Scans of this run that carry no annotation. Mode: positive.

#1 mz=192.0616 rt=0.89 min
59.0500 4; 82.0153 5; 86.9942 6; 100.0248 16; 105.0037 6;
110.0103 12; 118.0367 4; 128.0194 100; 129.0206 16; 130.0185 11;
146.0298 25; 147.0308 4; 148.0272 3; 151.0361 5

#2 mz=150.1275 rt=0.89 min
59.0504 5; 68.9830 6; 73.0655 9; 82.0153 10; 86.9933 12;
89.0603 46; 100.0248 44; 101.0266 3; 105.0037 23; 110.0090 10;
118.0352 19; 123.0155 6; 128.0194 100; 129.0207 11; 134.0619 6;
146.0299 29; 150.1277 62

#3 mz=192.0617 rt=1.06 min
59.0500 6; 82.0152 4; 86.9943 6; 100.0247 15; 105.0036 7;
110.0089 10; 118.0350 5; 128.0193 100; 129.0204 17; 130.0167 13;
146.0297 22; 147.0329 4; 151.0366 5; 166.9816 6

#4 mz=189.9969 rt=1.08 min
82.0151 4; 86.9943 5; 100.0247 13; 105.0038 5; 110.0103 13;
118.0354 4; 122.9631 5; 124.9613 7; 128.0193 100; 146.0297 23;
149.0234 5; 151.0369 5; 164.9831 21; 166.9812 28; 169.0418 4

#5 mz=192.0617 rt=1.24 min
59.0499 7; 82.0144 5; 86.9941 6; 100.0248 15; 105.0036 7;
110.0089 10; 118.0353 5; 128.0193 100; 129.0221 17; 130.0183 11;
146.0297 21; 147.0313 4; 151.0366 4; 166.9813 4

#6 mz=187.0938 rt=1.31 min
84.9603 51; 88.0230 5; 88.9537 3; 102.9718 9; 120.9822 4;
122.9616 20; 125.9880 5; 143.9969 9; 153.0933 4; 164.9832 100;
187.0941 17

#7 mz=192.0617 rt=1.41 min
59.0500 5; 82.0144 4; 86.9942 7; 100.0248 15; 105.0036 8;
110.0103 13; 118.0352 5; 128.0193 100; 129.0221 15; 130.0184 13;
146.0297 23; 148.0273 3; 151.0365 3; 166.9814 4; 169.0421 3

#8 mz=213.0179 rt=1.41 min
84.9603 100; 88.0770 16; 88.9531 51; 95.0872 4; 102.9718 15;
106.9647 11; 109.1024 4; 125.9877 11; 143.9966 27; 147.9915 12;
159.1060 14; 194.0750 10

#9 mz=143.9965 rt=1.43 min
62.9299 14; 79.0185 9; 84.9603 14; 88.0237 6; 103.9572 6;
120.0239 7; 121.9663 100

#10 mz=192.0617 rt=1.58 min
59.0500 6; 68.9830 4; 82.0144 4; 86.9942 7; 100.0248 14;
105.0037 7; 110.0102 11; 118.0352 5; 128.0193 100; 129.0220 18;
130.0168 11; 146.0297 22; 151.0362 4; 166.9814 5; 169.0423 3

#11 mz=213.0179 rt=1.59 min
84.9603 100; 88.0763 29; 88.9531 59; 95.0503 4; 102.9718 12;
104.8576 3; 106.9645 7; 114.0564 3; 120.9824 4; 125.9874 7;
129.9807 4; 143.9970 28; 147.9810 3; 147.9922 14; 159.1057 7;
194.0753 5

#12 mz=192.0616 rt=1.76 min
59.0500 6; 68.9836 4; 82.0144 8; 86.9933 10; 100.0248 21;
105.0036 11; 110.0103 13; 118.0353 5; 128.0193 100; 129.0222 15;
130.0184 13; 146.0298 21; 147.0316 4; 151.0372 3; 166.9815 4

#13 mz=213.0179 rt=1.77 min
53.9090 3; 84.9603 100; 88.0771 21; 88.9532 72; 89.0610 4;
102.9718 19; 106.9641 9; 109.1023 3; 125.9864 26; 129.9805 5;
142.1127 4; 143.9969 42; 147.9919 22; 159.1057 6; 162.0092 5;
194.0748 6; 195.1061 3; 195.1234 4

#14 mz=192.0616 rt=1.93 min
59.0500 6; 82.0144 6; 86.9942 6; 100.0248 16; 105.0036 8;
110.0090 12; 118.0350 5; 128.0194 100; 129.0222 16; 130.0184 14;
146.0298 23; 147.0329 4; 151.0361 5; 166.9815 5

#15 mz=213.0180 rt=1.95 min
56.9662 3; 83.0869 4; 84.9604 100; 88.0764 24; 88.9532 65;
92.1192 3; 95.0862 3; 95.1292 3; 102.0260 3; 102.9718 19;
106.9649 14; 125.9880 13; 129.9803 6; 143.9970 25; 147.9912 7;
159.1057 4; 166.0015 3; 194.0750 5

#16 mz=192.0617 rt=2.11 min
59.0499 6; 82.0144 5; 86.9942 6; 100.0247 14; 105.0047 7;
110.0090 12; 118.0351 5; 128.0193 100; 129.0220 14; 130.0166 12;
146.0296 24; 151.0360 5; 166.9812 4

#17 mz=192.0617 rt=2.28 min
59.0500 6; 82.0145 5; 86.9943 7; 100.0248 13; 105.0036 8;
110.0090 13; 118.0351 4; 128.0193 100; 129.0204 15; 130.0167 12;
146.0298 24; 147.0308 3; 148.0272 3; 151.0366 4; 166.9837 5

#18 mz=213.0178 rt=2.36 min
79.0558 3; 84.9603 100; 88.0764 27; 88.9531 71; 89.1001 4;
95.0501 3; 102.9718 20; 106.9648 19; 113.8740 3; 120.9825 5;
121.1026 3; 125.9881 13; 129.9807 7; 143.9968 36; 147.9898 24;
159.1065 5; 177.0947 4

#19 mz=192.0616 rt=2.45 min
59.0500 6; 68.9836 4; 82.0152 7; 86.9942 10; 100.0248 21;
101.0268 3; 105.0037 11; 110.0089 10; 118.0353 8; 128.0193 100;
129.0221 17; 130.0184 12; 146.0298 21; 147.0327 3; 151.0358 5;
166.9837 4

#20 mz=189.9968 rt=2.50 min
68.9835 4; 82.0144 5; 86.9943 5; 100.0248 12; 105.0048 5;
110.0103 14; 118.0365 4; 124.9598 5; 128.0193 100; 146.0297 23;
149.0252 5; 151.0359 5; 164.9855 16; 166.9813 22

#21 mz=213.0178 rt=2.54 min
71.0504 3; 84.9603 100; 88.0763 31; 88.9532 79; 93.0711 4;
99.0446 4; 102.9717 19; 106.9643 13; 125.9878 15; 129.9802 6;
135.1179 4; 143.9968 48; 147.9914 19; 183.9525 4; 195.9151 4

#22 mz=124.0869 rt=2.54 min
56.9660 2; 79.0193 13; 80.0507 2; 81.0710 2; 83.0617 3;
84.9603 16; 88.0237 12; 96.0457 3; 102.9719 2; 106.0664 3;
122.0967 56; 124.0870 100

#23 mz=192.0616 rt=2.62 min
59.0500 6; 82.0153 6; 86.9943 7; 100.0247 16; 105.0049 8;
110.0103 12; 118.0351 5; 128.0193 100; 129.0221 19; 130.0184 13;
146.0297 26; 147.0331 4; 148.0293 4; 151.0358 5; 166.9814 5

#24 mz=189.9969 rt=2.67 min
82.0144 5; 86.9943 7; 100.0247 12; 105.0047 5; 110.0102 11;
118.0352 5; 122.9616 4; 124.9598 6; 128.0194 100; 146.0298 22;
149.0233 4; 151.0358 4; 164.9832 15; 166.9814 23

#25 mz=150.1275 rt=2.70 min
59.0504 4; 68.9835 6; 73.0661 4; 82.0145 9; 86.9942 12;
89.0603 40; 100.0248 37; 105.0038 22; 110.0102 11; 118.0365 15;
123.0156 6; 128.0194 100; 129.0222 8; 134.0601 11; 146.0299 24;
150.1278 42

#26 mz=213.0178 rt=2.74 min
84.9603 100; 88.0772 20; 88.9532 84; 92.1141 4; 92.1193 3;
99.0456 4; 102.9717 15; 106.9646 16; 125.9878 17; 129.9804 11;
143.9967 43; 147.9915 20; 159.1060 5; 194.0761 4; 195.1242 5

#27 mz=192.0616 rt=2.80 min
59.0500 7; 82.0145 5; 86.9943 8; 100.0248 15; 105.0036 8;
110.0091 10; 118.0352 5; 128.0194 100; 129.0222 17; 130.0168 12;
146.0298 24; 147.0330 4; 151.0365 3; 166.9837 5

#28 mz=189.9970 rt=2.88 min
82.0145 5; 86.9943 6; 100.0248 14; 105.0038 4; 110.0089 12;
118.0353 4; 122.9631 4; 124.9598 5; 128.0193 100; 146.0298 22;
149.0233 5; 151.0361 4; 164.9831 16; 166.9814 24

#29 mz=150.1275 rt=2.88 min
59.0502 4; 68.9835 5; 73.0659 4; 82.0145 9; 86.9933 16;
87.0453 4; 89.0602 36; 100.0248 44; 101.0265 4; 105.0036 20;
110.0102 12; 118.0351 14; 123.0155 6; 128.0193 100; 129.0221 10;
134.0601 9; 146.0298 24; 150.1277 45

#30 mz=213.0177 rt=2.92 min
84.9603 100; 88.0720 5; 88.0772 19; 88.9531 75; 102.9720 16;
106.9647 16; 120.9823 6; 125.9879 17; 129.9798 8; 143.9969 35;
147.9899 22; 162.0093 5; 195.1245 3; 207.2234 3

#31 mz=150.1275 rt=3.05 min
68.9835 4; 73.0663 5; 82.0154 12; 86.9944 16; 89.0614 41;
100.0261 39; 105.0050 22; 110.0106 10; 118.0368 18; 123.0158 6;
128.0212 100; 129.0222 12; 134.0621 9; 146.0320 23; 150.1301 42

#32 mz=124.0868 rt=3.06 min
56.9660 6; 79.0153 2; 79.0193 9; 80.0508 2; 81.0711 2;
83.0616 3; 84.9603 11; 88.0237 13; 102.9713 2; 122.0965 50;
124.0870 100

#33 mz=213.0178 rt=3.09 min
84.9603 100; 88.0765 21; 88.9531 70; 95.0866 3; 102.9719 16;
106.9645 11; 120.9818 3; 125.9877 19; 129.9804 4; 135.1186 3;
143.9968 26; 147.9898 20; 159.1055 5; 162.0093 7

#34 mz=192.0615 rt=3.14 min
59.0500 5; 82.0144 5; 86.9941 6; 100.0247 14; 105.0036 7;
110.0102 12; 118.0353 6; 128.0193 100; 129.0220 17; 130.0184 13;
146.0297 25; 147.0328 4; 151.0359 5; 166.9812 4

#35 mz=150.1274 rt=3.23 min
59.0504 4; 68.9835 7; 73.0662 5; 82.0144 10; 86.9932 15;
89.0602 39; 100.0248 42; 101.0264 4; 105.0037 22; 110.0103 10;
118.0351 15; 123.0152 5; 128.0194 100; 129.0205 10; 134.0618 7;
146.0297 22; 150.1277 43

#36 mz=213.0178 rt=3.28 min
84.9603 100; 88.0763 22; 88.9531 71; 95.0867 5; 102.9717 16;
106.9644 11; 124.9749 4; 125.9879 14; 129.9805 11; 135.1182 4;
143.9969 30; 147.9917 21; 159.1064 5; 194.0754 4; 195.1238 3

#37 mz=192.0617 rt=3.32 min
59.0505 4; 82.0144 5; 86.9943 7; 100.0248 14; 105.0049 7;
110.0103 12; 118.0353 6; 128.0193 100; 129.0222 15; 130.0184 12;
146.0298 23; 147.0331 4; 151.0359 5; 166.9817 4

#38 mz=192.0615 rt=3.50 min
59.0499 5; 82.0152 5; 86.9942 7; 100.0248 16; 105.0036 9;
110.0089 13; 118.0351 5; 128.0193 100; 129.0220 17; 130.0183 10;
146.0297 23; 147.0308 4; 151.0361 5; 166.9812 4

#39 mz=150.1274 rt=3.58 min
68.9835 5; 73.0659 3; 82.0151 9; 86.9932 13; 89.0602 37;
100.0248 38; 101.0266 4; 105.0037 21; 110.0090 8; 118.0351 15;
123.0154 5; 128.0193 100; 129.0222 10; 134.0616 8; 146.0297 20;
150.1277 43

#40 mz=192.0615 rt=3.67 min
59.0500 5; 68.9836 3; 82.0144 4; 86.9942 7; 100.0247 14;
105.0037 7; 110.0089 12; 118.0352 4; 128.0193 100; 129.0220 14;
130.0184 12; 146.0297 21; 147.0329 4; 151.0354 6; 166.9837 3

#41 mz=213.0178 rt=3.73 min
83.0656 3; 84.9603 100; 88.0765 30; 88.9532 100; 102.9713 8;
106.9648 17; 124.9744 3; 125.9880 19; 129.9805 12; 135.1202 4;
143.9968 39; 147.9919 23; 159.1070 4; 166.0027 3

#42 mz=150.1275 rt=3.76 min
59.0503 4; 68.9836 7; 82.0145 11; 86.9932 13; 89.0603 43;
100.0247 41; 105.0037 20; 110.0089 13; 118.0352 17; 123.0154 6;
128.0193 100; 129.0220 11; 134.0617 7; 146.0298 25; 150.1276 49

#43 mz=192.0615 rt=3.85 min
59.0499 5; 82.0144 5; 86.9942 7; 100.0247 15; 105.0036 8;
110.0102 12; 118.0351 5; 128.0193 100; 129.0221 17; 130.0184 11;
146.0298 24; 147.0330 5; 151.0359 6; 166.9835 4

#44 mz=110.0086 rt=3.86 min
67.0554 75; 69.0459 42; 70.0665 88; 81.0710 26; 108.0824 100

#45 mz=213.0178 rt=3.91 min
84.9603 97; 88.0771 20; 88.9531 100; 91.9153 4; 102.9715 17;
106.9647 14; 120.8578 4; 125.9878 15; 129.9810 16; 143.9968 38;
147.9896 27; 159.1063 19; 162.0085 4; 171.0085 5; 194.0760 19;
195.1405 4; 196.0723 6

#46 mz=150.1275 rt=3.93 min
68.9836 6; 73.0659 3; 82.0153 9; 86.9942 11; 89.0602 42;
100.0258 35; 105.0036 21; 110.0102 11; 118.0352 14; 123.0152 4;
128.0193 100; 129.0222 8; 134.0600 10; 146.0298 23; 150.1276 53

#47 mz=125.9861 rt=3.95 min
58.0664 5; 81.0712 18; 84.0457 5; 84.9604 40; 85.0294 4;
124.0405 6; 124.0777 19; 124.0870 100

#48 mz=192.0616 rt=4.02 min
59.0500 5; 82.0145 5; 86.9943 6; 100.0248 17; 105.0037 7;
110.0103 12; 118.0352 5; 128.0193 100; 129.0222 17; 130.0184 11;
146.0298 24; 147.0310 5; 151.0356 6; 166.9815 3

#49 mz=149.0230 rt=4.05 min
64.9280 24; 73.0659 4; 82.0153 6; 86.9943 8; 89.0602 18;
100.0247 27; 105.0048 12; 105.9552 6; 110.0102 7; 118.0351 9;
123.9644 100; 124.9692 5; 124.9785 5; 128.0193 61; 146.0297 14;
146.9819 7; 149.0236 16

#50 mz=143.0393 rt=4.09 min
59.0612 5; 62.9299 14; 79.0185 12; 84.9603 4; 88.0237 10;
103.9572 7; 120.0239 5; 121.9663 100

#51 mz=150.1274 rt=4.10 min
68.9835 5; 73.0658 4; 82.0144 9; 86.9942 14; 89.0602 47;
100.0247 43; 105.0036 21; 110.0103 10; 118.0365 18; 123.0155 5;
128.0193 100; 129.0220 11; 134.0616 12; 146.0298 26; 150.1277 63

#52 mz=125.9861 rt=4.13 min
58.0662 4; 81.0710 8; 84.9603 39; 89.9235 3; 99.0818 4;
102.9717 4; 109.0777 3; 109.1019 5; 124.0406 6; 124.0778 22;
124.0885 100

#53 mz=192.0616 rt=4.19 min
59.0500 4; 68.9836 3; 82.0145 5; 86.9942 7; 100.0248 15;
105.0049 7; 110.0090 14; 118.0353 5; 128.0194 100; 129.0222 14;
130.0184 11; 146.0298 21; 147.0313 4; 151.0358 5; 166.9837 4

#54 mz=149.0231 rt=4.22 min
64.9280 21; 73.0660 5; 82.0152 4; 86.9932 8; 89.0603 13;
100.0247 24; 105.0038 11; 105.9553 5; 110.0100 5; 118.0350 8;
123.9645 100; 124.9692 5; 124.9786 5; 128.0193 52; 146.0296 15;
146.9822 5; 149.0235 10

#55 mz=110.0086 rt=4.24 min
54.9458 28; 67.0555 38; 69.0458 43; 69.0709 34; 70.0663 35;
108.0816 100

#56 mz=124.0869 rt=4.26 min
56.9660 7; 79.0184 14; 83.0616 3; 84.9603 10; 88.0236 11;
122.0966 61; 124.0869 100

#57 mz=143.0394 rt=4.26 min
59.0612 5; 62.9298 13; 79.0185 15; 84.9612 3; 88.0237 12;
103.9572 7; 120.0238 4; 121.9663 100

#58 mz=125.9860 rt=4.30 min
58.0663 6; 81.0710 5; 83.0615 4; 84.9611 28; 92.1169 4;
102.9715 4; 109.1024 3; 124.0778 14; 124.0870 100

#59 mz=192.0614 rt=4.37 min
59.0500 4; 82.0144 6; 86.9942 7; 100.0248 17; 105.0036 7;
110.0102 13; 118.0350 5; 128.0193 100; 129.0220 15; 130.0167 11;
146.0297 22; 151.0359 6; 166.9814 4

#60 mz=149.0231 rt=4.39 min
64.9280 19; 73.0661 4; 82.0152 6; 86.9933 8; 89.0602 19;
100.0259 23; 105.0037 11; 105.9553 6; 110.0103 6; 118.0367 9;
123.9644 100; 124.9692 6; 124.9786 6; 128.0193 57; 134.0619 5;
146.0296 16; 146.9822 6; 149.0236 11

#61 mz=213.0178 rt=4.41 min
64.0494 3; 84.9604 100; 88.0772 28; 88.9532 96; 89.0608 4;
102.9716 15; 106.9648 16; 120.9820 6; 124.0761 4; 125.9876 13;
126.8427 3; 129.9804 8; 143.9986 39; 147.9917 26; 159.1061 4;
166.0017 4; 194.0739 4

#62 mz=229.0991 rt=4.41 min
131.0730 56; 132.0764 13; 141.0296 12; 166.0435 5; 167.0451 12;
168.0388 100; 169.0252 14; 169.0445 9; 186.0496 11; 210.0854 13;
227.1028 8; 229.0998 11

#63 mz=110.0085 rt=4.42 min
69.0459 31; 70.0662 37; 108.0822 100

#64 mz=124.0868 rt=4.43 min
56.9659 2; 79.0186 15; 83.0616 3; 84.9611 9; 88.0239 17;
96.0456 2; 122.0967 64; 124.0871 100

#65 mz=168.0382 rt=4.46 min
84.9603 100; 102.9707 12; 103.0559 4; 125.9879 4; 128.0198 8;
130.0671 4; 131.0731 45; 132.0763 9; 139.0327 12; 141.0280 8;
166.0417 43; 168.0388 39

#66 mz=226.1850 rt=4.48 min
130.0654 4; 131.0731 52; 132.0766 4; 139.0309 11; 166.0418 100;
167.0259 16; 167.0452 12; 168.0390 32; 169.0228 5; 184.0524 14;
186.0493 4; 208.0887 14; 210.0855 4

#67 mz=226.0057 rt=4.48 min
130.0653 3; 131.0730 44; 132.0766 4; 139.0308 10; 166.0418 100;
167.0258 17; 167.0451 12; 168.0393 15; 169.0228 3; 184.0526 13;
208.0888 15

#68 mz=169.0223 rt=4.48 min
84.9603 78; 102.9718 8; 103.0558 14; 128.0195 12; 130.0669 6;
131.0731 100; 132.0764 29; 139.0308 34; 140.0360 7; 141.0280 32;
167.0262 16; 167.0453 29; 169.0230 19

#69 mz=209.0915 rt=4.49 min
84.9603 100; 102.9706 13; 125.9863 20; 131.0730 19; 143.9967 21;
162.0073 3; 166.0417 49; 167.0452 6; 168.0387 22; 209.0923 8

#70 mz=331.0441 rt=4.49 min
84.0815 7; 98.9845 8; 131.0729 21; 139.0327 7; 166.0416 26;
167.0453 5; 168.0387 14; 224.0835 100; 225.0867 21; 226.0802 51;
272.9792 10; 304.0158 21; 306.0191 35; 306.0397 9; 308.0305 43;
309.0327 8; 310.0272 8; 331.0457 6

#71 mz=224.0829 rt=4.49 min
131.0717 38; 139.0295 9; 166.0399 100; 167.0241 15; 184.0505 14;
208.0866 13

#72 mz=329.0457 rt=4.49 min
98.9846 9; 131.0730 13; 139.0308 6; 166.0417 29; 168.0387 5;
206.0729 5; 224.0630 5; 224.0835 100; 225.0868 9; 226.0803 19;
270.9816 7; 272.9796 5; 304.0158 34; 305.0188 6; 306.0356 29;
307.0349 5; 308.0292 27; 329.0503 5

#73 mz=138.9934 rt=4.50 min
56.9656 9; 95.0503 3; 103.0546 100; 104.0590 7; 138.9951 4

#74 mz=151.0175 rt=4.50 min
68.9830 7; 82.0145 12; 86.9942 17; 89.0603 17; 100.0248 49;
101.0267 6; 102.0230 3; 105.0037 25; 110.0089 12; 118.0352 21;
123.0154 6; 128.0194 100; 129.0221 17; 130.0169 10; 146.0298 32;
147.0330 5; 151.0185 57

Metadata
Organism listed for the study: Law enforcement seizures, Powder
Extract: methanol
Material: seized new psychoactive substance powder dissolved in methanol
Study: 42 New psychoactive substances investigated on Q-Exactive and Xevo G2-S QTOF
